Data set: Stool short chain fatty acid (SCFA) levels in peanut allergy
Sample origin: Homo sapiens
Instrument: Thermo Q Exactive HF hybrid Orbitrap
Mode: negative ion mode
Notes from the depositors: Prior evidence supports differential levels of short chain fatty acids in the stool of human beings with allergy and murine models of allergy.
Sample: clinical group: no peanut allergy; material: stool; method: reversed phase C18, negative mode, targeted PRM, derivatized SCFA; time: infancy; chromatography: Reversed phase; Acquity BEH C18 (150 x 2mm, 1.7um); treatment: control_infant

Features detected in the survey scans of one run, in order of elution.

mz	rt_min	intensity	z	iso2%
230.8999	9.90	6.6e3	-	-
429.0010	9.90	6.1e3	-	-
267.1442	9.90	5.8e3	-	-
160.8414	9.91	7.3e3	-	-
375.2396	9.91	6.9e3	-	-
322.9776	9.91	1.1e4	-	-
174.9977	9.91	1.0e4	-	-
257.0256	9.91	8.1e3	-	-
214.9937	9.91	7.2e3	-	-
299.1493	9.91	6.7e3	-	-
333.8988	9.91	6.2e3	-	-
174.9258	9.91	6.0e3	-	-
207.8776	9.91	5.6e3	-	-
356.8312	9.92	8.3e3	-	-
196.9546	9.92	6.9e3	-	-
180.8992	9.92	6.7e3	-	-
362.9416	9.92	6.5e3	-	-
186.9984	9.92	6.0e3	-	-
158.8924	9.92	6.2e3	-	-
352.9884	9.93	7.6e3	-	-
230.9887	9.93	6.5e3	-	-
266.1517	9.93	1.6e4	-	-
273.0009	9.93	1.2e4	-	-
203.0135	9.93	7.0e3	-	-
153.8678	9.94	6.8e3	-	-
319.0230	9.95	1.2e4	-	-
236.9792	9.95	8.3e3	-	-
301.0320	9.95	7.3e3	-	-
215.0135	9.95	6.9e3	-	-
254.9900	9.95	9.1e3	-	-
203.8442	9.95	7.2e3	-	-
317.0074	9.95	1.6e4	-	-
251.0929	9.95	8.0e3	-	-
248.9996	9.95	7.8e3	-	-
377.0245	9.95	7.5e3	-	-
270.9816	9.95	7.1e3	-	-
287.9060	9.95	6.9e3	-	-
234.1582	9.95	6.6e3	-	-
303.2182	9.96	1.3e4	-	-
461.0077	9.96	7.2e3	-	-
364.8784	9.96	6.8e3	-	-
398.9903	9.96	6.2e3	-	-
329.0436	9.96	6.5e3	-	-
219.9500	9.96	6.4e3	-	-
394.9765	9.97	1.1e4	-	-
304.9178	9.97	8.0e3	-	-
453.0194	9.97	7.9e3	-	-
473.0056	9.97	5.7e3	-	-
377.0449	9.97	7.8e3	-	-
356.9799	9.97	6.8e3	-	-
265.0309	9.97	6.1e3	-	-
353.0933	9.98	1.6e4	-	-
283.0578	9.98	1.1e4	-	-
388.9861	9.98	8.6e3	-	-
164.9283	9.98	7.7e3	-	-
333.8989	9.98	6.8e3	-	-
298.8878	9.98	5.8e3	-	-
286.9927	9.98	5.8e3	-	-
409.0312	9.98	6.1e3	-	-
342.8220	9.98	2.1e4	-	-
307.0876	9.98	1.6e4	-	-
245.0048	9.98	7.0e3	-	-
271.0380	9.98	6.6e3	-	-
256.9394	9.99	8.2e3	-	-
230.9090	9.99	8.1e3	-	-
377.0247	9.99	7.1e3	-	-
342.9840	9.99	7.0e3	-	-
483.0095	9.99	5.4e3	-	-
249.0193	9.99	6.1e3	-	-
299.1494	10.00	7.8e3	-	-
344.2295	10.00	7.5e3	-	-
322.8873	10.00	7.1e3	-	-
176.9516	10.00	5.9e3	-	-
269.0023	10.00	5.6e3	-	-
251.0315	10.00	8.7e3	-	-
161.9130	10.00	6.9e3	-	-
183.0055	10.00	6.3e3	-	-
236.9793	10.01	6.6e3	-	-
362.9418	10.01	6.5e3	-	-
200.9193	10.01	6.4e3	-	-
295.0022	10.02	7.7e3	-	-
199.0004	10.02	6.9e3	-	-
184.8955	10.02	6.8e3	-	-
425.0263	10.02	6.7e3	-	-
417.0375	10.02	5.8e3	-	-
192.9453	10.02	9.9e3	-	-
150.9461	10.02	7.5e3	-	-
349.0498	10.02	5.9e3	-	-
258.9365	10.02	5.4e3	-	-
187.9415	10.02	8.3e3	-	-
439.0036	10.02	7.2e3	-	-
328.9873	10.02	6.4e3	-	-
289.0282	10.02	6.1e3	-	-
207.8778	10.02	5.9e3	-	-
269.0058	10.03	1.4e4	-	-
185.0274	10.03	7.4e3	-	-
219.9500	10.03	5.7e3	-	-
180.8992	10.03	5.7e3	-	-
305.0032	10.03	8.6e3	-	-
466.9980	10.03	7.9e3	-	-
313.0324	10.03	7.4e3	-	-
406.0208	10.03	7.0e3	-	-
367.0605	10.03	6.8e3	-	-
285.1266	10.04	9.6e3	-	-
414.1177	10.04	9.6e3	-	-
208.0362	10.04	2.4e4	-	-
256.1022	10.04	1.7e4	-	-
234.1583	10.04	8.0e3	-	-
248.0802	10.04	7.9e3	-	-
339.0287	10.06	1.8e4	-	-
375.8785	10.06	7.7e3	-	-
233.9469	10.06	6.6e3	-	-
269.0422	10.06	1.8e4	-	-
306.1222	10.06	1.4e4	-	-
212.9979	10.06	9.1e3	-	-
314.8745	10.06	8.7e3	-	-
189.9546	10.06	8.4e3	-	-
162.8385	10.06	7.8e3	-	-
329.0436	10.06	7.0e3	-	-
289.0083	10.06	6.7e3	-	-
415.0583	10.06	6.6e3	-	-
341.0955	10.06	1.5e4	-	-
201.0263	10.06	1.2e4	-	-
242.9897	10.06	8.6e3	-	-
153.8679	10.06	6.8e3	-	-
352.9885	10.06	6.6e3	-	-
430.9970	10.06	6.5e3	-	-
191.0194	10.06	6.2e3	-	-
170.9868	10.07	9.5e3	-	-
259.9298	10.07	7.1e3	-	-
174.9258	10.07	6.2e3	-	-
227.0423	10.07	2.1e4	-	-
203.0135	10.07	7.8e3	-	-
250.1452	10.07	7.2e3	-	-
200.9192	10.07	5.7e3	-	-
265.9955	10.08	2.3e4	-	-
304.9180	10.08	9.9e3	-	-
154.9954	10.08	8.2e3	-	-
228.0627	10.08	6.8e3	-	-
411.0468	10.08	9.6e3	-	-
379.0043	10.08	8.6e3	-	-
397.0107	10.08	8.2e3	-	-
293.0234	10.08	6.1e3	-	-
338.1921	10.09	1.4e4	-	-
220.9843	10.09	1.2e4	-	-
347.0138	10.09	6.8e3	-	-
349.0297	10.09	6.5e3	-	-
362.9705	10.09	8.9e3	-	-
176.9516	10.09	5.8e3	-	-
234.1583	10.10	7.2e3	-	-
230.9000	10.10	6.7e3	-	-
249.9641	10.10	6.5e3	-	-
174.9975	10.10	9.6e3	-	-
365.1409	10.10	9.5e3	-	-
311.8340	10.11	7.6e3	-	-
219.0085	10.11	6.0e3	-	-
365.0447	10.11	8.3e3	-	-
317.0031	10.11	7.1e3	-	-
362.9416	10.11	6.9e3	-	-
215.1288	10.11	6.6e3	-	-
425.0263	10.11	6.5e3	-	-
473.2529	10.12	1.3e4	-	-
424.0116	10.12	5.6e3	-	-
441.2423	10.12	9.7e3	-	-
345.0384	10.12	8.7e3	-	-
275.0127	10.12	8.3e3	-	-
160.8414	10.12	7.4e3	-	-
417.0377	10.12	7.2e3	-	-
180.8992	10.12	6.5e3	-	-
187.0184	10.13	7.7e3	-	-
342.9839	10.13	6.9e3	-	-
229.1447	10.13	2.1e4	-	-
312.0011	10.13	1.4e4	-	-
254.9900	10.13	7.5e3	-	-
326.0167	10.13	7.4e3	-	-
184.8893	10.14	8.2e3	-	-
187.0384	10.14	7.0e3	-	-
406.0208	10.14	6.8e3	-	-
161.9130	10.14	6.5e3	-	-
154.9180	10.14	6.4e3	-	-
151.0393	10.14	8.3e3	-	-
329.0067	10.14	5.9e3	-	-
436.9875	10.14	5.6e3	-	-
169.0864	10.15	9.6e3	-	-
291.0276	10.15	7.4e3	-	-
301.0583	10.15	1.1e4	-	-
495.0294	10.15	9.1e3	-	-
250.1452	10.15	6.1e3	-	-
429.0011	10.15	6.1e3	-	-
361.0137	10.15	7.2e3	-	-
461.0077	10.15	6.6e3	-	-
217.0093	10.15	5.8e3	-	-
212.9976	10.16	7.8e3	-	-
271.0379	10.16	7.3e3	-	-
179.0121	10.16	7.2e3	-	-
461.0440	10.16	7.0e3	-	-
259.8563	10.16	6.4e3	-	-
375.0094	10.16	7.5e3	-	-
393.1726	10.16	7.1e3	-	-
154.9275	10.16	6.7e3	-	-
236.1041	10.16	6.0e3	-	-
302.9874	10.17	8.4e3	-	-
237.1133	10.17	8.1e3	-	-
347.0135	10.17	6.6e3	-	-
377.0247	10.17	8.4e3	-	-
321.0383	10.17	6.1e3	-	-
322.1414	10.18	1.5e4	-	-
166.9262	10.18	9.5e3	-	-
257.0255	10.18	7.8e3	-	-
245.0048	10.18	7.3e3	-	-
279.0266	10.18	6.7e3	-	-
299.0527	10.18	7.4e3	-	-
185.0274	10.18	6.8e3	-	-
165.0550	10.18	9.3e3	-	-
304.9147	10.18	8.9e3	-	-
200.9192	10.18	7.1e3	-	-
228.9636	10.18	6.4e3	-	-
466.9983	10.18	6.1e3	-	-
367.0603	10.18	6.0e3	-	-
269.0533	10.19	1.6e4	-	-
259.9340	10.19	8.0e3	-	-
219.8454	10.19	7.4e3	-	-
242.9897	10.19	6.6e3	-	-
161.8934	10.19	6.3e3	-	-
174.9258	10.19	6.3e3	-	-
242.0339	10.20	7.7e3	-	-
232.9447	10.20	7.0e3	-	-
328.9873	10.20	6.7e3	-	-
415.0021	10.20	6.1e3	-	-
430.9967	10.20	7.8e3	-	-
257.0221	10.20	6.9e3	-	-
367.0241	10.20	6.1e3	-	-
313.0324	10.21	7.8e3	-	-
251.0929	10.21	6.7e3	-	-
207.9843	10.21	5.5e3	-	-
235.9905	10.21	1.6e4	-	-
205.0869	10.21	8.7e3	-	-
327.9743	10.22	8.4e3	-	-
299.1493	10.22	8.1e3	-	-
406.0207	10.22	6.3e3	-	-
164.8949	10.22	6.2e3	-	-
219.0084	10.22	5.8e3	-	-
394.9764	10.22	7.5e3	-	-
176.9516	10.22	7.3e3	-	-
229.9010	10.22	6.5e3	-	-
333.8984	10.22	6.2e3	-	-
375.8785	10.23	9.4e3	-	-
322.9936	10.23	7.7e3	-	-
392.0053	10.23	7.5e3	-	-
443.8662	10.23	7.5e3	-	-
187.9413	10.23	7.4e3	-	-
153.8679	10.23	7.3e3	-	-
311.8339	10.23	7.8e3	-	-
379.0043	10.23	7.7e3	-	-
219.0449	10.23	7.6e3	-	-
166.0139	10.23	6.9e3	-	-
199.0009	10.23	5.9e3	-	-
208.9841	10.23	9.6e3	-	-
234.9343	10.23	7.9e3	-	-
304.9179	10.23	7.4e3	-	-
429.0175	10.23	6.8e3	-	-
209.9188	10.23	5.9e3	-	-
409.0314	10.24	7.9e3	-	-
215.1288	10.24	7.8e3	-	-
461.0436	10.24	7.5e3	-	-
415.0583	10.24	7.3e3	-	-
396.9947	10.24	6.3e3	-	-
434.9916	10.24	6.1e3	-	-
262.9957	10.24	1.3e4	-	-
267.9091	10.24	9.5e3	-	-
466.9976	10.24	8.4e3	-	-
152.9961	10.24	7.7e3	-	-
425.0260	10.24	7.6e3	-	-
212.9972	10.24	6.7e3	-	-
375.0093	10.24	6.4e3	-	-
242.8747	10.24	6.3e3	-	-
217.9628	10.25	1.7e4	-	-
449.1508	10.25	1.1e4	-	-
164.9280	10.25	9.7e3	-	-
477.0386	10.25	9.3e3	-	-
356.8312	10.25	7.5e3	-	-
160.8413	10.25	7.4e3	-	-
243.0061	10.26	2.5e4	-	-
318.0925	10.26	1.0e4	-	-
196.9839	10.26	6.9e3	-	-
309.0176	10.26	7.6e3	-	-
273.9187	10.26	9.4e3	-	-
162.0188	10.26	8.8e3	-	-
163.9406	10.26	7.6e3	-	-
318.8752	10.26	6.4e3	-	-
208.0723	10.26	6.0e3	-	-
150.9460	10.27	7.1e3	-	-
180.8991	10.27	7.1e3	-	-
362.9413	10.27	7.1e3	-	-
214.9938	10.27	6.4e3	-	-
235.8604	10.27	1.4e4	-	-
228.9633	10.27	8.3e3	-	-
234.1580	10.27	7.9e3	-	-
419.0162	10.27	7.6e3	-	-
377.0244	10.27	7.5e3	-	-
283.9470	10.27	6.4e3	-	-
262.8515	10.28	8.2e3	-	-
187.0183	10.28	7.9e3	-	-
174.9142	10.28	6.6e3	-	-
224.9955	10.28	6.5e3	-	-
251.0926	10.28	6.1e3	-	-
365.0444	10.28	8.1e3	-	-
392.0050	10.28	8.0e3	-	-
282.9538	10.28	6.9e3	-	-
215.1285	10.28	6.2e3	-	-
302.9871	10.29	9.3e3	-	-
397.0107	10.29	8.4e3	-	-
285.0369	10.29	7.6e3	-	-
166.0138	10.29	7.4e3	-	-
221.9026	10.29	7.0e3	-	-
286.9763	10.30	1.6e4	-	-
318.1460	10.30	8.1e3	-	-
174.9975	10.30	6.0e3	-	-
235.8629	10.30	1.3e4	-	-
299.1491	10.30	7.1e3	-	-
253.1446	10.31	1.0e4	-	-
212.9968	10.31	8.8e3	-	-
361.0135	10.31	7.1e3	-	-
475.0224	10.31	6.3e3	-	-
459.0476	10.31	5.8e3	-	-
356.8308	10.31	5.6e3	-	-
245.0014	10.31	1.1e4	-	-
409.0305	10.31	7.8e3	-	-
247.9237	10.31	6.8e3	-	-
375.8781	10.31	6.6e3	-	-
209.9185	10.31	6.0e3	-	-
415.0415	10.32	8.8e3	-	-
237.9247	10.32	7.4e3	-	-
443.8656	10.32	5.9e3	-	-
322.9774	10.32	8.6e3	-	-
356.9795	10.32	8.4e3	-	-
184.8891	10.32	7.9e3	-	-
219.8451	10.32	7.3e3	-	-
375.0291	10.32	7.2e3	-	-
237.0154	10.33	9.7e3	-	-
479.0341	10.33	7.6e3	-	-
281.0420	10.33	6.1e3	-	-
377.0447	10.33	8.4e3	-	-
239.0146	10.33	7.8e3	-	-
313.0322	10.33	7.5e3	-	-
232.9445	10.33	7.4e3	-	-
379.0041	10.33	7.3e3	-	-
261.9190	10.33	7.0e3	-	-
393.0199	10.34	8.1e3	-	-
327.2181	10.34	7.7e3	-	-
174.9257	10.34	6.8e3	-	-
229.9009	10.34	6.3e3	-	-
471.2427	10.34	2.2e4	-	-
329.0433	10.34	7.5e3	-	-
196.9544	10.34	6.8e3	-	-
224.9212	10.34	6.7e3	-	-
274.0204	10.34	5.7e3	-	-
461.0074	10.34	7.7e3	-	-
360.9932	10.34	6.4e3	-	-
415.0579	10.35	7.3e3	-	-
162.8383	10.35	6.5e3	-	-
250.0471	10.35	9.7e3	-	-
271.0378	10.35	7.9e3	-	-
234.9342	10.35	6.5e3	-	-
208.0725	10.35	5.7e3	-	-
228.9635	10.36	7.7e3	-	-
349.0497	10.36	6.7e3	-	-
260.9804	10.36	6.6e3	-	-
176.9515	10.36	6.6e3	-	-
163.9406	10.36	6.3e3	-	-
250.1451	10.36	6.2e3	-	-
199.1336	10.36	2.2e4	-	-
173.1177	10.36	1.9e4	-	-
379.0805	10.36	8.0e3	-	-
329.0047	10.36	7.9e3	-	-
187.0183	10.36	7.3e3	-	-
215.1287	10.36	7.0e3	-	-
304.9871	10.37	8.6e3	-	-
294.1464	10.37	8.2e3	-	-
245.0048	10.37	7.7e3	-	-
219.8453	10.37	7.6e3	-	-
367.0601	10.37	7.0e3	-	-
330.8995	10.37	7.8e3	-	-
203.8441	10.37	6.7e3	-	-
249.9640	10.37	6.2e3	-	-
230.8999	10.37	6.1e3	-	-
404.1832	10.38	1.0e4	-	-
262.9952	10.38	9.8e3	-	-
216.9371	10.38	8.1e3	-	-
230.9881	10.38	7.5e3	-	-
186.9983	10.38	7.1e3	-	-
242.9896	10.38	7.0e3	-	-
242.8749	10.38	7.0e3	-	-
306.9866	10.38	9.6e3	-	-
229.8743	10.38	8.3e3	-	-
317.0031	10.38	8.1e3	-	-
150.9460	10.38	6.3e3	-	-
259.9340	10.38	6.2e3	-	-
457.0323	10.38	6.0e3	-	-
267.0101	10.38	9.0e3	-	-
